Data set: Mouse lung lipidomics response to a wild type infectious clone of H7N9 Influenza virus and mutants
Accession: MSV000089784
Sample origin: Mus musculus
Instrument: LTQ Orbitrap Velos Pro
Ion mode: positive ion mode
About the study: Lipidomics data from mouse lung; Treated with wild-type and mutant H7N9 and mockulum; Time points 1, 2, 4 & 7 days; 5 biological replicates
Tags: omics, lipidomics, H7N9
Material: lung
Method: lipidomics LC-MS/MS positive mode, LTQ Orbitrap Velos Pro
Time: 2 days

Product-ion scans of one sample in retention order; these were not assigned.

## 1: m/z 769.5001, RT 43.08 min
194.940/38 | 513.283/2
575.536/35 | 597.538/100
598.460/3 | 615.575/5

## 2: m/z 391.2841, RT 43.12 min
113.068/38 | 148.944/100
166.984/22 | 233.045/2
260.996/24 | 279.083/94
373.296/8

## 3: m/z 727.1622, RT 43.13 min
184.039/16 | 355.098/10
489.067/14 | 548.909/7
607.511/18 | 628.618/16
629.606/52 | 639.449/7
667.503/21 | 668.467/100
682.587/16 | 708.701/19
709.546/18 | 711.164/10

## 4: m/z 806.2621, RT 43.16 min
268.039/25 | 281.031/51
282.983/29 | 357.149/27
373.153/28 | 429.148/46
431.103/80 | 445.190/43
447.255/28 | 503.003/32
504.128/27 | 505.180/100
521.345/24 | 743.136/77

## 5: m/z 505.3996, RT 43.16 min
221.100/19 | 280.991/75
282.106/40 | 283.009/100
283.933/7 | 343.115/26
415.230/8 | 416.159/14
417.050/56 | 418.005/7
460.362/59 | 487.331/14
488.392/13 | 489.069/28

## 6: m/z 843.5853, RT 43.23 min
599.516/100 | 600.215/4
625.602/2 | 626.568/17
658.628/3 | 798.564/3

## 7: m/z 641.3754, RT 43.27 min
194.971/100 | 203.116/5
543.236/4 | 563.775/5
565.370/4 | 567.393/5
578.572/10 | 582.059/6
583.485/8 | 596.396/14
605.801/4 | 622.962/10
623.662/13 | 624.500/7

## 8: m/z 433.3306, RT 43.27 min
98.984/100 | 149.023/45
186.997/2 | 208.953/14
210.950/18 | 212.946/2
313.274/3 | 343.014/2
345.012/4 | 361.027/4
363.024/7

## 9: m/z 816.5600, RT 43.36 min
184.154/7 | 185.085/3
199.224/5 | 513.373/7
599.628/44 | 600.540/3
629.724/9 | 631.605/100
645.563/7 | 663.553/6
756.531/5 | 771.551/3
798.737/6 | 799.650/7

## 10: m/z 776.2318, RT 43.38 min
223.175/3 | 281.049/16
297.135/7 | 341.006/4
355.081/16 | 371.087/29
389.091/6 | 429.089/26
445.105/21 | 503.139/43
519.237/14 | 725.112/4
740.006/4 | 741.129/100

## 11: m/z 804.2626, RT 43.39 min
207.021/7 | 223.074/7
267.059/13 | 280.985/50
297.068/18 | 341.030/10
355.067/44 | 371.150/57
389.107/10 | 429.082/68
445.057/59 | 503.095/100
519.196/28 | 741.210/73

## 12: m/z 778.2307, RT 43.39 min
281.070/15 | 355.088/7
371.147/18 | 373.103/10
429.088/8 | 430.083/7
431.060/12 | 445.123/12
447.118/12 | 503.104/7
504.154/12 | 505.173/25
521.241/8 | 743.146/100
